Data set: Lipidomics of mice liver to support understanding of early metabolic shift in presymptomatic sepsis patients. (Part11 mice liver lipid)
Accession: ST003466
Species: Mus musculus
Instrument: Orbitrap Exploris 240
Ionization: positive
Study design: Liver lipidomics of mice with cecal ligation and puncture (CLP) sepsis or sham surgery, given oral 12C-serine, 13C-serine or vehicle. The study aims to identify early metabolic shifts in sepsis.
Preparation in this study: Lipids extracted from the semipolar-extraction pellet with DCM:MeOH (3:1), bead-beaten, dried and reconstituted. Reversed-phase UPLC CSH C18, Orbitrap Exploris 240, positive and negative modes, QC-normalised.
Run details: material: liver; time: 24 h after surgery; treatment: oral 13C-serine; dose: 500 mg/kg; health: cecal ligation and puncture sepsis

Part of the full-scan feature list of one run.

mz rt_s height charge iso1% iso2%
772.457 798 5.0e5 3 80 -
817.936 798 5.0e5 - - -
783.911 798 4.9e5 3 87 -
801.092 798 4.7e5 - - -
814.223 798 4.7e5 - - -
794.210 798 4.7e5 - - -
812.224 798 4.7e5 - - -
782.354 798 4.7e5 - - -
758.114 798 4.6e5 - - -
859.631 798 4.5e5 - - -
814.098 798 4.5e5 2 90 -
846.872 798 4.4e5 - - -
939.099 798 4.2e5 - - -
854.126 798 4.2e5 - - -
1169.615 798 4.2e5 - - -
741.992 798 4.1e5 - - -
830.489 798 4.0e5 - - -
803.217 798 4.0e5 - - -
809.817 798 3.9e5 - - -
738.045 798 3.5e5 - - -
824.731 798 3.3e5 - - -
795.839 798 3.3e5 - - -
452.395 798 2.8e5 - - -
938.899 798 2.8e5 - - -
788.577 799 9.2e5 - - -
772.571 799 8.6e5 - - -
801.588 799 8.2e5 - - -
795.256 799 8.0e5 3 79 -
779.129 799 7.0e5 - - -
796.920 799 5.4e5 - - -
832.362 799 5.2e5 - - -
806.482 799 5.1e5 - - -
782.242 799 5.1e5 - - -
852.626 799 5.1e5 - - -
758.224 799 4.9e5 - - -
780.684 799 4.9e5 - - -
749.999 799 4.8e5 - - -
764.341 799 4.7e5 3 156 -
845.120 799 4.7e5 - - -
827.108 799 4.5e5 - - -
766.121 799 4.5e5 - - -
795.142 799 4.4e5 3 111 -
780.909 799 4.3e5 - - -
755.002 799 4.3e5 - - -
848.511 799 4.2e5 - - -
780.797 799 4.2e5 - - -
839.741 799 4.2e5 - - -
951.110 799 4.2e5 - - -
767.677 799 4.0e5 - - -
805.039 799 4.0e5 - - -
870.637 799 3.9e5 - - -
939.499 799 3.7e5 - - -
833.990 799 3.5e5 - - -
939.300 799 3.5e5 - - -
790.361 799 3.5e5 - - -
950.907 799 3.5e5 - - -
766.008 799 3.3e5 - - -
789.024 799 3.3e5 - - -
800.036 799 3.2e5 - - -
756.339 799 3.2e5 3 150 -
756.225 799 3.1e5 - - -
808.720 799 3.0e5 - - -
786.704 799 3.0e5 - - -
821.110 799 2.9e5 - - -
857.883 799 2.6e5 - - -
1169.865 799 2.5e5 - - -
808.594 800 6.9e5 - - -
805.097 800 6.5e5 - - -
759.670 800 5.8e5 - - -
819.482 800 5.8e5 - - -
848.745 800 5.2e5 - - -
1183.875 800 5.1e5 - - -
826.984 800 5.1e5 - - -
792.028 800 5.1e5 - - -
950.703 800 4.9e5 - - -
767.565 800 4.8e5 - - -
834.118 800 4.8e5 - - -
835.990 800 4.7e5 - - -
762.893 800 4.7e5 - - -
796.697 800 4.7e5 - - -
774.239 800 4.6e5 - - -
743.439 800 4.4e5 - - -
841.369 800 4.2e5 - - -
790.249 800 4.1e5 3 225 -
796.809 800 4.0e5 - - -
761.118 800 3.9e5 - - -
798.367 800 3.9e5 3 123 -
1198.384 800 3.7e5 - - -
770.321 800 3.5e5 - - -
849.655 800 3.5e5 - - -
754.779 800 3.4e5 - - -
854.251 800 3.4e5 - - -
1184.375 800 3.3e5 - - -
868.639 800 3.3e5 - - -
762.670 800 3.2e5 - - -
828.733 800 3.2e5 - - -
1038.769 800 3.0e5 - - -
826.735 800 3.0e5 - - -
980.724 800 3.0e5 - - -
773.948 800 2.6e5 - - -
